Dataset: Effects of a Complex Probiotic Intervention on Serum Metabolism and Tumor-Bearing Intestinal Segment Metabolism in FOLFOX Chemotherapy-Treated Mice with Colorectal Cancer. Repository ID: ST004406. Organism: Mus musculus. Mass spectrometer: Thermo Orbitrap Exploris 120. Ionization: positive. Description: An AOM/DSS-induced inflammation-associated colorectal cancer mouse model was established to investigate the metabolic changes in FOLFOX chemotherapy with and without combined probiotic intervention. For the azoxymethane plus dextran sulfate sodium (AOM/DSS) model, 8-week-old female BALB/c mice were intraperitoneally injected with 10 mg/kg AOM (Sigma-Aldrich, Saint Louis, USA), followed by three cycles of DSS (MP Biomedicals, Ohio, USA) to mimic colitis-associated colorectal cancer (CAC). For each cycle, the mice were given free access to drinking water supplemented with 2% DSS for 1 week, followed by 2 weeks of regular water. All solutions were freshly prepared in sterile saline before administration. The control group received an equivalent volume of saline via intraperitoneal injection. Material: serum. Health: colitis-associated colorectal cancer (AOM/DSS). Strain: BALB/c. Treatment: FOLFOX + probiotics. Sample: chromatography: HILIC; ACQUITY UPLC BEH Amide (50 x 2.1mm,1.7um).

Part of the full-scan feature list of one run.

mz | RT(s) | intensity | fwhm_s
873.572 | 73 | 3.5e5 | 9
1111.590 | 73 | 3.3e5 | 21
211.071 | 73 | 3.2e5 | 5
484.436 | 73 | 2.5e5 | 14
686.201 | 73 | 2.4e5 | 54
1031.086 | 73 | 2.4e5 | 23
871.576 | 73 | 2.3e5 | 9
876.567 | 73 | 2.1e5 | 20
343.041 | 73 | 2.0e5 | 15
553.558 | 73 | 2.0e5 | 15
197.973 | 73 | 1.8e5 | 8
181.999 | 73 | 1.7e5 | 13
247.092 | 74 | 2.9e6 | 5
448.050 | 74 | 2.4e6 | 31
552.060 | 74 | 2.4e6 | 19
721.055 | 74 | 2.3e6 | 19
553.058 | 74 | 2.2e6 | 18
554.057 | 74 | 2.0e6 | 19
79.008 | 74 | 1.6e6 | 20
79.452 | 74 | 1.5e6 | 8
872.076 | 74 | 1.4e6 | 27
289.041 | 74 | 1.1e6 | 23
871.077 | 74 | 1.0e6 | 21
79.674 | 74 | 7.6e5 | 7
78.786 | 74 | 7.4e5 | 17
662.060 | 74 | 6.9e5 | 31
603.065 | 74 | 6.0e5 | 6
358.979 | 74 | 5.9e5 | 9
982.077 | 74 | 5.5e5 | 20
979.081 | 74 | 5.5e5 | 19
825.064 | 74 | 5.1e5 | 19
419.552 | 74 | 5.1e5 | 5
360.976 | 74 | 4.4e5 | 12
418.553 | 74 | 4.3e5 | 17
397.044 | 74 | 3.7e5 | 18
229.082 | 74 | 3.6e5 | 6
874.572 | 74 | 3.3e5 | 15
356.982 | 74 | 2.8e5 | 13
1036.079 | 74 | 2.4e5 | 23
714.564 | 74 | 2.4e5 | 19
552.559 | 74 | 2.3e5 | 17
879.066 | 74 | 2.3e5 | 22
611.055 | 74 | 2.0e5 | 23
722.532 | 74 | 1.9e5 | 5
199.970 | 74 | 1.9e5 | 11
551.561 | 74 | 1.8e5 | 3
715.129 | 74 | 1.7e5 | 4
562.524 | 74 | 1.7e5 | 5
558.051 | 74 | 1.6e5 | 19
78.564 | 74 | 1.6e5 | 22
1190.096 | 74 | 3.1e6 | 20
1198.084 | 74 | 3.0e6 | 19
79.230 | 74 | 1.9e6 | 20
1188.099 | 74 | 1.4e6 | 19
389.056 | 74 | 8.3e5 | 22
339.047 | 74 | 6.6e5 | 19
230.046 | 74 | 6.2e5 | 17
815.079 | 74 | 5.1e5 | 15
337.050 | 74 | 4.4e5 | 13
720.019 | 74 | 3.5e5 | 20
549.064 | 74 | 3.2e5 | 11
1034.082 | 74 | 3.0e5 | 20
269.074 | 74 | 3.0e5 | 4
79.896 | 74 | 2.9e5 | 21
452.045 | 74 | 2.9e5 | 22
827.061 | 74 | 2.4e5 | 16
714.998 | 74 | 2.3e5 | 6
97.028 | 74 | 2.2e5 | 6
286.044 | 74 | 2.2e5 | 11
716.557 | 74 | 2.1e5 | 13
722.016 | 74 | 2.1e5 | 17
847.605 | 74 | 1.8e5 | 5
394.048 | 74 | 1.7e5 | 5
126.074 | 74 | 1.3e5 | 6
601.070 | 74 | 1.3e5 | 5
817.076 | 75 | 1.1e6 | 17
232.043 | 75 | 7.5e5 | 16
200.078 | 75 | 6.3e5 | 5
154.072 | 75 | 5.1e5 | 7
136.048 | 75 | 4.8e5 | 5
110.035 | 75 | 4.4e5 | 7
119.035 | 75 | 4.3e5 | 7
844.525 | 75 | 4.2e5 | 5
343.005 | 75 | 4.2e5 | 20
141.067 | 75 | 3.7e5 | 7
345.002 | 75 | 3.4e5 | 14
105.090 | 75 | 3.2e5 | 8
715.146 | 75 | 2.4e5 | 17
124.040 | 75 | 2.3e5 | 8
311.548 | 75 | 2.2e5 | 20
94.040 | 75 | 2.1e5 | 6
312.547 | 75 | 2.1e5 | 7
194.070 | 75 | 2.1e5 | 11
291.038 | 75 | 2.0e5 | 28
820.526 | 75 | 1.8e5 | 5
132.677 | 75 | 1.7e5 | 19
178.040 | 75 | 1.7e5 | 10
180.037 | 75 | 1.7e5 | 10
346.038 | 75 | 1.7e5 | 22
873.641 | 75 | 1.5e5 | 4
132.455 | 75 | 1.4e5 | 18
115.063 | 76 | 3.5e6 | 5
181.037 | 76 | 2.7e6 | 16
344.041 | 76 | 1.4e6 | 15
823.067 | 76 | 1.1e6 | 17
88.063 | 76 | 4.8e5 | 9
234.040 | 76 | 4.0e5 | 16
152.022 | 76 | 3.8e5 | 6
871.627 | 76 | 3.6e5 | 6
183.035 | 76 | 3.4e5 | 9
845.592 | 76 | 3.3e5 | 6
1110.591 | 76 | 2.6e5 | 20
196.067 | 76 | 2.3e5 | 15
183.996 | 76 | 2.2e5 | 10
919.628 | 76 | 2.1e5 | 3
612.182 | 76 | 2.1e5 | 36
143.064 | 76 | 2.1e5 | 9
341.008 | 76 | 2.1e5 | 19
714.029 | 76 | 2.1e5 | 17
848.555 | 76 | 2.0e5 | 5
168.051 | 76 | 2.0e5 | 3
977.084 | 76 | 1.9e5 | 29
797.528 | 76 | 1.9e5 | 5
167.091 | 76 | 1.7e5 | 7
346.999 | 76 | 1.4e5 | 13
159.028 | 76 | 2.9e6 | 6
819.073 | 76 | 1.7e6 | 18
210.135 | 76 | 8.1e5 | 7
295.066 | 76 | 7.6e5 | 5
268.104 | 76 | 7.2e5 | 6
251.101 | 76 | 6.7e5 | 5
720.056 | 76 | 3.9e5 | 21
712.984 | 76 | 2.7e5 | 21
899.659 | 76 | 2.5e5 | 6
714.981 | 76 | 2.4e5 | 16
710.988 | 76 | 2.4e5 | 17
563.523 | 76 | 2.0e5 | 10
187.225 | 76 | 1.7e5 | 50
392.051 | 76 | 1.6e5 | 17
923.659 | 76 | 1.6e5 | 3
722.053 | 76 | 1.6e5 | 16
161.059 | 76 | 1.6e5 | 7
132.899 | 76 | 1.5e5 | 17
97.040 | 76 | 1.4e5 | 24
71.037 | 76 | 1.4e5 | 6
228.122 | 76 | 1.3e5 | 3
129.066 | 77 | 1.0e6 | 11
181.053 | 77 | 7.9e5 | 7
1186.102 | 77 | 4.9e5 | 17
1199.084 | 77 | 4.2e5 | 16
604.064 | 77 | 3.0e5 | 24
136.038 | 77 | 2.0e5 | 3
311.040 | 77 | 1.6e5 | 3
666.055 | 77 | 1.5e5 | 8
137.034 | 78 | 9.8e5 | 7
137.061 | 78 | 6.8e5 | 7
159.076 | 78 | 4.1e5 | 19
456.405 | 78 | 4.0e5 | 11
713.003 | 78 | 2.5e5 | 11
343.295 | 78 | 2.3e5 | 10
711.570 | 78 | 2.0e5 | 18
1189.097 | 78 | 2.0e5 | 19
202.918 | 78 | 1.7e5 | 9
804.555 | 78 | 1.7e5 | 13
825.559 | 78 | 1.6e5 | 6
257.067 | 78 | 1.5e5 | 4
186.944 | 78 | 1.4e5 | 17
114.069 | 78 | 2.8e6 | 7
137.051 | 78 | 1.8e6 | 10
100.039 | 78 | 8.5e5 | 8
472.342 | 78 | 7.5e5 | 12
203.081 | 78 | 3.1e5 | 24
1037.077 | 78 | 2.9e5 | 19
137.066 | 78 | 2.8e5 | 3
173.085 | 78 | 1.8e5 | 56
100.076 | 78 | 1.7e5 | 22
443.057 | 78 | 1.5e5 | 19
96.922 | 78 | 1.5e5 | 4
1115.583 | 79 | 4.4e5 | 23
258.108 | 79 | 4.0e5 | 5
259.092 | 79 | 3.7e5 | 7
500.054 | 79 | 1.1e5 | 5
170.970 | 80 | 1.1e5 | 9
980.080 | 80 | 6.5e5 | 21
223.071 | 80 | 1.8e5 | 5
1118.579 | 80 | 1.6e5 | 12
926.077 | 80 | 1.1e5 | 5
454.389 | 81 | 1.8e6 | 13
999.080 | 81 | 2.2e5 | 11
89.962 | 81 | 1.9e5 | 19
391.284 | 81 | 1.3e5 | 3
84.621 | 81 | 1.0e5 | 12
90.073 | 81 | 9.9e4 | 3
711.135 | 82 | 1.5e5 | 6
998.413 | 82 | 1.5e5 | 7
442.389 | 82 | 3.8e5 | 14
758.534 | 82 | 1.9e5 | 7
474.358 | 82 | 1.5e5 | 7
452.373 | 83 | 9.2e5 | 15
450.358 | 83 | 5.7e5 | 17
